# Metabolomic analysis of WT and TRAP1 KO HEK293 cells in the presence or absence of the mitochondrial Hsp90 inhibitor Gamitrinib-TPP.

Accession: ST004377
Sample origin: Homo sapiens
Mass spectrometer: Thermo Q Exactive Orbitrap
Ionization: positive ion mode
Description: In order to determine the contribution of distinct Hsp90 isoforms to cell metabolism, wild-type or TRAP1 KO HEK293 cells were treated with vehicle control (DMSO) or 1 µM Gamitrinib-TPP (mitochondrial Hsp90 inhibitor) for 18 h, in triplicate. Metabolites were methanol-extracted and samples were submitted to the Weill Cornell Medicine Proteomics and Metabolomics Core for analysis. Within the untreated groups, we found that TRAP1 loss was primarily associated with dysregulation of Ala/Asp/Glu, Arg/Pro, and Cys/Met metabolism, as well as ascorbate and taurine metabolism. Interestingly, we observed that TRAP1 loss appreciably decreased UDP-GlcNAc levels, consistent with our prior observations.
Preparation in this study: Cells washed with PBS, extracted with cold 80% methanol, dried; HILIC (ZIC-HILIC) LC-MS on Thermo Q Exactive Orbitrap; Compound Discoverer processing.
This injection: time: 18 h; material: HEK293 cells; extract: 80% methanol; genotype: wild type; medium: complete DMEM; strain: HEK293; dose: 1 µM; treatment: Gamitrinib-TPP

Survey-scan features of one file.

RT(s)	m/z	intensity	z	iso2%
651	294.118	3.8e5	-	-
651	193.058	3.2e5	-	-
652	170.058	5.5e6	-	-
652	291.118	1.8e6	1	-
652	273.108	9.6e5	1	-
652	132.102	5.6e5	1	-
652	234.077	4.2e5	-	-
653	309.129	3.3e7	1	2
653	76.039	4.8e6	1	-
654	156.077	1.3e7	-	-
654	133.061	4.1e6	1	-
654	318.129	3.0e6	1	-
654	155.043	7.8e5	-	-
654	125.071	7.2e5	-	-
654	117.066	4.5e5	-	-
654	192.039	3.5e5	-	-
655	81.045	9.6e5	-	-
655	177.025	6.2e5	-	-
655	158.165	3.0e5	-	-
657	83.060	2.0e6	-	-
660	284.080	8.1e5	-	-
662	686.098	5.4e5	1	6
662	106.050	4.8e5	-	-
663	664.116	3.3e6	1	6
665	331.111	1.6e7	1	2
665	347.085	2.2e6	1	6
666	353.093	5.3e5	-	-
668	227.114	6.1e5	1	-
669	206.077	3.7e5	-	-
670	272.080	8.4e5	1	5
673	106.050	3.1e6	1	-
673	150.014	4.7e5	-	-
674	165.051	6.8e5	1	-
674	282.056	3.4e5	1	-
675	260.074	6.1e6	1	1
675	198.085	8.1e5	1	-
675	276.048	5.6e5	1	7
676	238.092	2.9e6	1	1
678	159.076	1.0e6	1	-
678	290.085	6.8e5	1	-
